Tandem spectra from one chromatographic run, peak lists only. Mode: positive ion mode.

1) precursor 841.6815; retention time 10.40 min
peak 158.962 7
peak 171.006 6
peak 189.017 5
peak 226.952 24
peak 239.773 6
peak 282.154 5
peak 283.195 6
peak 301.136 12
peak 302.143 7
peak 304.818 6
peak 362.923 11
peak 363.124 6
peak 388.851 6
peak 390.206 6
peak 413.264 100
peak 414.269 16
peak 415.264 8
peak 430.924 7
peak 447.932 6
peak 448.884 6
peak 451.376 49
peak 452.379 26
peak 461.291 5
peak 479.232 5
peak 499.267 5
peak 551.337 6
peak 554.760 5
peak 557.370 7
peak 558.855 6
peak 566.888 9
peak 702.858 7
peak 706.284 6
peak 771.456 5
peak 771.556 6
peak 804.469 5
peak 830.108 5

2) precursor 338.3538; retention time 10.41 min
peak 97.065 37
peak 107.080 30
peak 114.087 31
peak 125.131 47
peak 139.109 39
peak 149.130 42
peak 153.129 32
peak 159.985 34
peak 177.162 39
peak 185.174 29
peak 191.178 30
peak 198.177 25
peak 212.207 34
peak 226.214 34
peak 268.264 55
peak 303.303 52
peak 313.299 30
peak 321.313 100

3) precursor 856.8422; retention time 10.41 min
peak 158.954 5
peak 203.152 8
peak 215.064 5
peak 220.140 5
peak 226.952 9
peak 235.126 5
peak 236.131 5
peak 240.096 5
peak 324.922 5
peak 326.182 5
peak 348.259 5
peak 363.856 5
peak 382.978 5
peak 403.340 5
peak 404.324 5
peak 413.270 19
peak 420.851 5
peak 427.355 5
peak 430.199 4
peak 430.903 8
peak 432.953 5
peak 465.351 5
peak 466.345 6
peak 466.534 100
peak 467.368 5
peak 467.539 41
peak 469.333 7
peak 469.884 5
peak 470.329 6
peak 480.523 5
peak 587.617 5
peak 644.503 5
peak 731.499 4
peak 746.171 4
peak 773.398 6
peak 853.617 7

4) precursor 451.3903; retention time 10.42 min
peak 91.940 2
peak 107.088 2
peak 115.075 2
peak 147.996 2
peak 156.109 2
peak 167.081 2
peak 169.127 2
peak 171.006 2
peak 205.080 2
peak 206.090 4
peak 240.201 2
peak 257.227 2
peak 258.048 2
peak 261.251 2
peak 279.090 2
peak 301.140 2
peak 305.284 2
peak 315.194 2
peak 324.312 2
peak 329.321 2
peak 334.015 2
peak 338.958 2
peak 357.321 2
peak 389.336 2
peak 413.140 2
peak 413.265 100
peak 413.893 2
peak 414.269 10
peak 430.389 2
peak 431.274 2
peak 433.368 2
peak 435.329 2
peak 448.260 2
peak 448.354 5
peak 449.194 2
peak 449.411 2

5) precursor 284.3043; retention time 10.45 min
peak 219.993 36
peak 266.283 100

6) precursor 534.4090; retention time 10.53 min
peak 93.073 28
peak 105.030 30
peak 128.960 27
peak 142.118 26
peak 157.078 27
peak 158.964 33
peak 172.041 26
peak 196.970 27
peak 221.113 27
peak 226.947 40
peak 235.135 37
peak 265.969 42
peak 269.105 25
peak 279.116 26
peak 281.068 27
peak 283.282 34
peak 318.792 27
peak 331.126 30
peak 381.083 29
peak 392.343 29
peak 399.174 27
peak 411.314 26
peak 455.780 27
peak 464.318 25
peak 469.322 29
peak 469.804 27
peak 471.813 42
peak 472.810 26
peak 489.333 26
peak 491.312 27
peak 495.297 81
peak 495.476 25
peak 501.462 33
peak 532.361 100
peak 532.860 51

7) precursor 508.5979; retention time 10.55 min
peak 114.133 34
peak 122.092 35
peak 164.080 58
peak 173.021 35
peak 209.090 39
peak 211.063 34
peak 224.100 38
peak 253.091 39
peak 270.315 35
peak 272.308 33
peak 284.287 33
peak 284.321 37
peak 295.897 42
peak 301.138 35
peak 306.900 42
peak 314.798 34
peak 334.830 45
peak 335.315 42
peak 363.886 42
peak 375.277 35
peak 392.414 37
peak 395.274 34
peak 413.266 100
peak 447.291 42
peak 452.801 34
peak 463.859 33
peak 467.345 73
peak 468.356 61
peak 469.322 58
peak 470.134 34
peak 487.340 58
peak 489.374 45
peak 505.388 61
peak 506.353 53
peak 506.392 69
peak 506.566 65

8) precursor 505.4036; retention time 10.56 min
peak 124.115 35
peak 147.082 45
peak 149.058 52
peak 164.076 59
peak 167.067 34
peak 179.068 63
peak 181.085 34
peak 191.100 39
peak 207.100 39
peak 208.104 59
peak 237.110 35
peak 240.115 46
peak 242.278 39
peak 256.302 36
peak 257.275 39
peak 265.104 36
peak 275.239 39
peak 304.265 34
peak 326.211 34
peak 332.198 38
peak 376.195 38
peak 387.325 46
peak 416.281 33
peak 427.283 39
peak 429.291 36
peak 435.325 37
peak 436.340 39
peak 438.266 41
peak 467.348 100
peak 473.358 48
peak 485.358 52
peak 487.381 68
peak 502.286 35
peak 502.466 72
peak 503.309 40
peak 503.368 71

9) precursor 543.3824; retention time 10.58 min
peak 91.056 55
peak 95.082 60
peak 137.060 61
peak 142.935 75
peak 143.004 75
peak 173.016 57
peak 202.894 60
peak 226.944 100
peak 245.081 57
peak 259.123 58
peak 261.892 58
peak 268.939 58
peak 269.951 67
peak 271.192 69
peak 307.146 57
peak 339.225 84
peak 383.281 55
peak 384.123 58
peak 414.796 73
peak 424.807 55
peak 430.277 55
peak 461.286 63
peak 463.286 67
peak 464.313 60
peak 466.374 61
peak 473.365 100
peak 479.303 76
peak 504.387 70
peak 509.351 61
peak 510.340 61
peak 511.349 63
peak 525.353 66
peak 526.343 57
peak 540.329 57
peak 541.367 57
peak 541.852 67

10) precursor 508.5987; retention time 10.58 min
peak 167.068 37
peak 179.064 46
peak 180.072 27
peak 191.098 25
peak 207.099 19
peak 208.106 44
peak 209.084 25
peak 209.106 31
peak 223.091 27
peak 232.857 29
peak 237.110 24
peak 254.295 35
peak 265.099 24
peak 270.312 29
peak 271.313 24
peak 284.284 29
peak 306.892 20
peak 333.178 23
peak 350.677 35
peak 413.266 74
peak 416.781 31
peak 432.348 28
peak 434.361 27
peak 467.349 30
peak 469.324 93
peak 469.370 25
peak 474.299 31
peak 485.370 20
peak 487.367 23
peak 488.393 22
peak 489.389 22
peak 505.322 25
peak 505.380 84
peak 506.350 27
peak 506.387 100
peak 506.565 39

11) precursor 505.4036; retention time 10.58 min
peak 110.037 92
peak 158.964 57
peak 179.068 51
peak 187.001 57
peak 193.087 51
peak 207.104 61
peak 207.137 47
peak 237.107 87
peak 253.873 67
peak 265.105 68
peak 271.868 52
peak 301.171 59
peak 319.217 51
peak 333.185 52
peak 335.249 56
peak 343.971 48
peak 346.797 51
peak 375.257 59
peak 376.276 66
peak 381.339 53
peak 392.319 53
peak 409.994 54
peak 416.984 49
peak 439.149 52
peak 441.335 71
peak 456.812 56
peak 461.294 48
peak 465.347 48
peak 485.342 51
peak 486.347 59
peak 487.378 56
peak 502.468 48
peak 503.317 58
peak 503.368 82
peak 503.458 100
peak 503.538 85

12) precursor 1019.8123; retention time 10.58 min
peak 138.066 7
peak 179.067 15
peak 180.071 6
peak 183.056 4
peak 192.110 17
peak 207.098 17
peak 225.954 5
peak 226.952 10
peak 252.875 5
peak 304.272 5
peak 304.765 8
peak 379.161 5
peak 385.341 5
peak 389.304 7
peak 409.289 6
peak 413.285 5
peak 430.925 5
peak 468.793 5
peak 474.934 5
peak 487.382 13
peak 491.320 8
peak 503.382 5
peak 520.614 5
peak 520.991 5
peak 521.378 100
peak 522.385 28
peak 522.600 20
peak 523.393 9
peak 523.601 13
peak 565.328 5
peak 625.349 6
peak 677.044 5
peak 765.854 5
peak 978.059 5
peak 1016.570 5
peak 1017.680 5

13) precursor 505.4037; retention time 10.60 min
peak 136.120 43
peak 155.800 58
peak 167.062 48
peak 175.947 41
peak 184.891 62
peak 192.109 40
peak 206.090 44
peak 207.103 43
peak 208.104 93
peak 221.121 39
peak 227.116 47
peak 234.159 44
peak 235.125 39
peak 249.108 46
peak 252.866 42
peak 256.295 72
peak 265.106 80
peak 269.200 41
peak 283.311 39
peak 299.117 39
peak 388.847 53
peak 389.882 52
peak 402.320 56
peak 417.321 40
peak 429.319 41
peak 438.982 38
peak 463.318 97
peak 464.317 39
peak 469.337 50
peak 469.364 67
peak 471.386 53
peak 485.373 41
peak 502.469 64
peak 503.366 53
peak 503.457 100
peak 503.534 39

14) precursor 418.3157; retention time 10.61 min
peak 106.069 34
peak 151.143 28
peak 163.112 32
peak 172.117 28
peak 189.163 30
peak 195.100 25
peak 196.972 31
peak 216.921 41
peak 221.157 31
peak 251.118 26
peak 285.110 26
peak 285.214 25
peak 304.265 32
peak 306.209 24
peak 314.222 26
peak 315.230 24
peak 317.257 29
peak 378.936 30
peak 401.334 59
peak 402.342 25
peak 415.267 100
peak 416.342 27
peak 416.416 21

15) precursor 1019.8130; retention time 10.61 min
peak 168.072 7
peak 170.060 8
peak 179.064 8
peak 193.088 7
peak 201.032 7
peak 206.087 7
peak 207.100 41
peak 208.094 7
peak 209.113 8
peak 224.102 7
peak 252.872 10
peak 260.988 7
peak 292.139 6
peak 294.939 6
peak 348.913 8
peak 359.215 8
peak 409.128 6
peak 430.917 14
peak 444.873 6
peak 472.930 7
peak 498.892 6
peak 505.212 7
peak 521.379 100
peak 522.383 59
peak 522.591 34
peak 522.663 8
peak 523.389 17
peak 523.599 14
peak 524.377 8
peak 524.604 9
peak 529.356 7
peak 575.338 7
peak 593.856 7
peak 683.189 7
peak 745.446 7
peak 838.810 8

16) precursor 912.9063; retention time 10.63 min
peak 107.963 5
peak 134.068 7
peak 171.005 6
peak 179.067 11
peak 207.093 5
peak 213.088 7
peak 226.946 10
peak 229.115 6
peak 232.896 7
peak 242.919 9
peak 265.100 6
peak 294.945 5
peak 303.258 5
peak 310.879 5
peak 311.163 6
peak 362.922 6
peak 411.219 6
peak 413.258 10
peak 417.283 6
peak 417.336 5
peak 447.083 5
peak 466.532 5
peak 481.551 6
peak 489.352 6
peak 520.572 6
peak 521.317 6
peak 521.376 34
peak 522.386 12
peak 522.593 100
peak 523.382 11
peak 523.600 44
peak 524.606 10
peak 525.596 6
peak 556.859 5
peak 565.355 7
peak 612.907 6

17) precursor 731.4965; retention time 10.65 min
peak 139.043 13
peak 158.959 12
peak 159.120 11
peak 161.137 12
peak 203.141 12
peak 207.137 13
peak 217.085 10
peak 226.949 15
peak 233.148 18
peak 236.116 14
peak 252.873 12
peak 263.120 11
peak 267.081 10
peak 271.130 11
peak 305.182 10
peak 319.146 10
peak 331.219 10
peak 347.224 12
peak 349.200 15
peak 356.215 12
peak 362.210 17
peak 386.139 12
peak 405.266 16
peak 416.980 12
peak 417.257 100
peak 418.262 38
peak 430.921 21
peak 432.911 11
peak 462.312 14
peak 494.561 18
peak 506.394 10
peak 522.585 15
peak 562.384 12
peak 686.424 13
peak 713.448 20
peak 729.440 16

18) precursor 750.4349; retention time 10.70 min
peak 203.098 2
peak 226.948 6
peak 266.925 2
peak 268.850 2
peak 289.990 2
peak 351.083 2
peak 363.248 2
peak 400.271 2
peak 442.270 2
peak 442.856 2
peak 447.900 3
peak 466.527 2
peak 494.569 3
peak 495.579 2
peak 522.323 2
peak 533.384 2
peak 533.449 2
peak 565.351 2
peak 641.324 2
peak 653.310 2
peak 655.310 2
peak 686.429 2
peak 693.345 3
peak 694.353 2
peak 695.328 2
peak 707.351 2
peak 709.194 2
peak 709.380 100
peak 710.381 45
peak 711.380 55
peak 712.384 16
peak 713.381 5
peak 746.841 2
peak 747.443 2
peak 747.509 3
peak 748.445 3

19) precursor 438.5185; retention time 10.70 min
peak 109.022 86
peak 153.092 93
peak 169.124 80
peak 209.110 100
peak 227.095 82
peak 281.201 89
peak 302.223 82
peak 306.205 91
peak 310.171 89
peak 379.177 89
peak 399.310 84
peak 406.411 91
peak 436.377 66

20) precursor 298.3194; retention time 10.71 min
peak 133.063 49
peak 135.114 46
peak 137.137 43
peak 172.979 48
peak 184.887 100
peak 228.947 52
peak 251.224 34

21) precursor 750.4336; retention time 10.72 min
peak 111.073 2
peak 158.970 2
peak 226.946 5
peak 240.917 2
peak 300.258 1
peak 333.222 2
peak 352.241 2
peak 363.245 2
peak 377.250 2
peak 401.252 2
peak 430.914 2
peak 441.298 2
peak 457.300 2
peak 464.193 1
peak 466.510 2
peak 466.537 2
peak 505.324 1
peak 543.363 1
peak 544.362 1
peak 545.372 2
peak 573.317 2
peak 638.267 2
peak 678.656 2
peak 685.426 2
peak 693.346 2
peak 695.333 2
peak 701.471 2
peak 709.303 2
peak 709.380 100
peak 710.383 48
peak 711.379 44
peak 712.380 18
peak 713.388 4
peak 746.838 3
peak 747.504 2
peak 748.463 2

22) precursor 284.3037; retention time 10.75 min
peak 115.961 68
peak 167.179 62
peak 171.082 81
peak 174.960 56
peak 197.969 67
peak 200.870 56
peak 217.077 71
peak 217.928 75
peak 222.859 56
peak 243.887 100
peak 266.284 57
peak 282.278 91

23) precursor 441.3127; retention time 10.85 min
peak 188.991 5
peak 214.250 4
peak 238.898 6
peak 259.132 7
peak 296.247 5
peak 306.896 5
peak 315.157 9
peak 315.226 5
peak 366.080 8
peak 371.176 4
peak 401.272 6
peak 403.360 5
peak 422.465 5
peak 423.328 5
peak 437.341 5
peak 438.245 6
peak 438.291 6
peak 438.395 5
peak 438.502 100
peak 439.505 67

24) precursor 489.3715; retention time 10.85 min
peak 167.065 33
peak 207.072 28
peak 226.956 30
peak 238.111 43
peak 249.111 37
peak 270.256 35
peak 335.252 44
peak 339.189 31
peak 354.977 35
peak 391.331 33
peak 437.341 31
peak 471.341 25
peak 471.789 32
peak 473.353 22
peak 487.373 100

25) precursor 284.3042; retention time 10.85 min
peak 153.119 64
peak 192.871 61
peak 207.069 58
peak 210.884 67
peak 212.886 77
peak 228.908 77
peak 243.134 56
peak 258.042 58
peak 282.278 100

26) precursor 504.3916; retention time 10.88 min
peak 107.006 24
peak 154.940 22
peak 167.065 19
peak 178.095 21
peak 180.080 26
peak 205.083 24
peak 223.100 24
peak 226.946 22
peak 252.882 23
peak 256.306 30
peak 263.121 22
peak 270.315 19
peak 272.242 23
peak 280.301 22
peak 306.178 20
peak 320.866 32
peak 324.330 23
peak 342.319 23
peak 343.302 22
peak 366.918 28
peak 371.155 23
peak 373.317 34
peak 376.369 30
peak 390.260 23
peak 416.359 26
peak 431.368 22
peak 441.302 23
peak 463.322 35
peak 465.337 37
peak 473.888 21
peak 485.353 39
peak 501.361 40
peak 501.524 45
peak 502.407 20
peak 502.495 100
peak 502.536 26

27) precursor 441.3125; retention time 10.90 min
peak 115.038 2
peak 163.075 2
peak 172.007 2
peak 172.935 2
peak 189.009 2
peak 189.130 2
peak 192.114 3
peak 201.179 2
peak 223.144 2
peak 226.949 4
peak 237.039 2
peak 238.901 3
peak 241.272 2
peak 242.281 2
peak 245.935 2
peak 252.875 2
peak 261.110 2
peak 274.136 2
peak 307.299 2
peak 308.887 3
peak 315.156 4
peak 345.803 2
peak 353.272 2
peak 354.785 2
peak 359.302 2
peak 375.241 2
peak 391.707 2
peak 423.237 2
peak 430.672 2
peak 436.666 2
peak 438.252 2
peak 438.319 2
peak 438.501 100
peak 439.190 2
peak 439.308 2
peak 439.503 89

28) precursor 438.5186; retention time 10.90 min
peak 61.973 48
peak 201.103 60
peak 220.127 63
peak 242.277 56
peak 243.944 52
peak 253.870 49
peak 300.833 50
peak 315.157 100
peak 326.990 43
peak 338.012 48
peak 346.792 44
peak 352.681 52
peak 371.156 49
peak 394.980 49
peak 403.255 51
peak 435.294 48
peak 436.204 62
peak 436.308 46
peak 436.344 38

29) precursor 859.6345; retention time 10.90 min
peak 107.084 9
peak 158.963 13
peak 184.881 10
peak 200.959 8
peak 226.944 18
peak 228.949 9
peak 252.255 9
peak 297.158 7
peak 300.205 8
peak 315.159 19
peak 316.169 17
peak 357.211 8
peak 362.951 8
peak 365.223 7
peak 430.910 14
peak 438.499 30
peak 439.507 12
peak 441.294 100
peak 442.300 37
peak 443.307 11
peak 444.847 7
peak 447.340 9
peak 460.276 8
peak 466.533 8
peak 472.094 9
peak 498.900 10
peak 522.600 13
peak 524.207 7
peak 535.400 7
peak 601.343 8
peak 603.575 7
peak 635.909 10
peak 641.164 8
peak 729.440 8
peak 746.711 9
peak 782.772 9

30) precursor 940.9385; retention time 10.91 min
peak 179.066 7
peak 181.042 7
peak 226.948 15
peak 227.002 8
peak 227.975 6
peak 229.082 8
peak 242.922 7
peak 275.922 7
peak 281.107 7
peak 295.938 6
peak 313.164 6
peak 362.918 10
peak 367.302 6
peak 375.874 7
peak 378.161 6
peak 441.293 8
peak 443.281 7
peak 465.230 8
peak 466.533 7
peak 471.225 7
peak 480.560 6
peak 492.572 6
peak 494.552 8
peak 499.901 7
peak 505.336 7
peak 515.697 6
peak 522.592 100
peak 522.691 6
peak 523.597 48
peak 524.601 11
peak 534.386 6
peak 549.239 6
peak 560.416 7
peak 639.044 8
peak 700.280 8
peak 733.823 7

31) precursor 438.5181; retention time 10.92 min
peak 157.110 68
peak 170.192 53
peak 171.008 60
peak 214.249 45
peak 223.135 52
peak 242.284 100
peak 264.916 47
peak 305.164 53
peak 315.160 51
peak 346.693 55
peak 355.261 67
peak 371.173 55
peak 381.288 61
peak 381.334 48
peak 436.932 49

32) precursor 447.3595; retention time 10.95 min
peak 170.055 22
peak 172.130 11
peak 192.110 93
peak 193.112 11
peak 209.110 23
peak 219.093 16
peak 221.114 46
peak 226.950 40
peak 232.104 14
peak 233.115 100
peak 234.118 17
peak 235.143 13
peak 235.167 14
peak 242.926 15
peak 243.942 14
peak 244.944 15
peak 260.027 12
peak 261.034 15
peak 261.216 15
peak 333.242 17
peak 347.302 13
peak 381.294 15
peak 393.347 17
peak 403.354 15
peak 404.360 15
peak 411.371 21
peak 412.358 12
peak 415.437 13
peak 427.355 14
peak 429.332 49
peak 430.339 33
peak 444.311 16
peak 444.466 12
peak 445.302 19
peak 445.351 36
peak 445.448 13

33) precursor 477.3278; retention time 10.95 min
peak 95.079 34
peak 137.009 30
peak 144.078 30
peak 145.097 48
peak 151.072 37
peak 158.972 36
peak 167.065 75
peak 186.180 33
peak 193.118 36
peak 197.121 41
peak 198.134 32
peak 207.098 34
peak 209.081 35
peak 212.109 36
peak 219.096 30
peak 226.958 46
peak 228.228 53
peak 240.167 30
peak 256.257 36
peak 256.302 32
peak 262.947 30
peak 275.269 38
peak 285.033 57
peak 312.321 39
peak 337.146 75
peak 356.193 35
peak 432.365 31
peak 432.771 37
peak 459.339 35
peak 474.803 69
peak 475.294 40
peak 475.331 100
peak 475.373 72
peak 475.509 41

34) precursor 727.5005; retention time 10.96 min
peak 95.038 9
peak 178.088 8
peak 198.106 8
peak 223.163 8
peak 226.949 17
peak 227.138 9
peak 251.116 9
peak 252.872 12
peak 253.871 13
peak 269.161 8
peak 303.176 11
peak 320.868 12
peak 321.865 8
peak 326.175 11
peak 346.801 9
peak 362.915 9
peak 466.538 9
peak 475.375 9
peak 504.506 8
peak 530.398 9
peak 583.431 8
peak 585.409 8
peak 592.807 9
peak 614.749 9
peak 634.873 9
peak 659.486 26
peak 659.981 11
peak 660.489 12
peak 660.791 11
peak 682.469 12
peak 685.433 100
peak 685.560 8
peak 686.439 40
peak 687.439 11
peak 725.777 11
peak 727.491 17

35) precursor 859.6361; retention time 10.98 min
peak 125.093 8
peak 213.124 8
peak 226.947 19
peak 233.113 8
peak 243.936 11
peak 320.862 12
peak 357.283 9
peak 364.885 8
peak 430.339 8
peak 438.501 43
peak 439.509 37
peak 440.511 14
peak 441.295 100
peak 442.296 52
peak 442.451 8
peak 443.343 10
peak 443.435 8
peak 447.340 28
peak 448.340 12
peak 466.526 12
peak 491.700 9
peak 498.911 10
peak 503.496 9
peak 519.081 10
peak 522.592 15
peak 523.596 21
peak 542.735 9
peak 566.887 8
peak 571.388 8
peak 592.839 9
peak 608.301 8
peak 621.339 8
peak 660.785 13
peak 660.896 8
peak 768.203 9
peak 818.193 9

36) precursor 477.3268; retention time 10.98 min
peak 109.102 75
peak 164.929 50
peak 172.106 61
peak 177.080 61
peak 198.109 53
peak 226.991 61
peak 228.240 50
peak 228.264 51
peak 242.294 61
peak 256.263 100
peak 257.269 54
peak 270.318 50
peak 278.275 53
peak 284.287 58
peak 285.810 49
peak 337.150 46
peak 353.164 49
peak 377.346 51
peak 381.293 50
peak 417.244 53
peak 446.269 49
peak 474.260 71
peak 474.367 49
peak 475.293 49
peak 475.332 89
peak 475.366 39
peak 475.464 44

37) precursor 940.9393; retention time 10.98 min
peak 158.967 7
peak 181.021 7
peak 189.048 9
peak 226.952 29
peak 252.999 8
peak 296.860 7
peak 297.076 7
peak 364.821 7
peak 392.225 6
peak 395.215 6
peak 430.908 8
peak 436.867 7
peak 441.292 7
peak 459.126 7
peak 466.353 7
peak 466.536 25
peak 499.209 7
peak 508.574 11
peak 521.392 7
peak 522.596 100
peak 523.600 45
peak 524.601 27
peak 531.925 8
peak 556.458 7
peak 579.347 7
peak 588.253 7
peak 588.393 8
peak 673.507 7
peak 687.886 7
peak 699.278 14
peak 709.471 8
peak 717.382 8
peak 725.889 7
peak 770.867 7
peak 917.871 7
peak 936.745 9

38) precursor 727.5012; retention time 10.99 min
peak 119.087 7
peak 201.084 7
peak 226.948 17
peak 239.997 10
peak 243.939 7
peak 250.886 9
peak 252.878 7
peak 263.118 9
peak 292.896 7
peak 298.880 7
peak 320.858 7
peak 343.185 12
peak 346.119 7
peak 357.276 8
peak 373.213 6
peak 388.866 7
peak 399.181 7
peak 456.829 9
peak 471.266 7
peak 497.263 8
peak 503.242 9
peak 531.360 7
peak 543.355 7
peak 544.401 8
peak 592.807 13
peak 610.792 7
peak 623.335 7
peak 658.440 9
peak 659.478 8
peak 660.768 7
peak 679.416 7
peak 685.433 100
peak 686.440 48
peak 687.441 11
peak 688.434 9
peak 725.498 12

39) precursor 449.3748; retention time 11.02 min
peak 110.033 17
peak 149.095 23
peak 169.093 19
peak 188.982 22
peak 207.134 17
peak 217.146 17
peak 221.115 19
peak 223.134 18
peak 226.948 41
peak 227.957 17
peak 233.111 83
peak 234.109 19
peak 252.878 18
peak 261.028 17
peak 264.207 20
peak 277.213 19
peak 278.223 26
peak 307.230 17
peak 307.256 18
peak 317.225 17
peak 319.217 63
peak 320.232 17
peak 324.684 18
peak 345.271 17
peak 347.252 100
peak 349.258 26
peak 352.823 16
peak 368.824 25
peak 370.840 19
peak 381.296 25
peak 382.299 16
peak 383.292 19
peak 390.342 17
peak 429.337 26
peak 431.348 37
peak 447.337 36

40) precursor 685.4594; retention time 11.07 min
peak 105.065 33
peak 107.065 36
peak 158.961 36
peak 174.933 33
peak 206.076 36
peak 208.104 40
peak 226.951 100
peak 254.076 42
peak 272.978 35
peak 290.987 39
peak 291.072 33
peak 308.889 33
peak 323.244 33
peak 329.197 33
peak 336.131 37
peak 343.211 47
peak 356.242 51
peak 374.756 35
peak 376.874 45
peak 378.344 33
peak 415.201 33
peak 430.930 28
peak 471.347 33
peak 471.801 40
peak 472.255 40
peak 481.334 33
peak 498.950 40
peak 509.385 38
peak 544.396 34
peak 564.311 35
peak 620.456 23
peak 682.481 23
peak 683.470 26
peak 683.533 36

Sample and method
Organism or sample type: Cyanobacteria
Mass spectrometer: maXis
Preparation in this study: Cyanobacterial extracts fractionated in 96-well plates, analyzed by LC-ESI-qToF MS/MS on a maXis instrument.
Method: LC-ESI-qToF MS/MS, maXis
Project: Cyanobacteria
Repository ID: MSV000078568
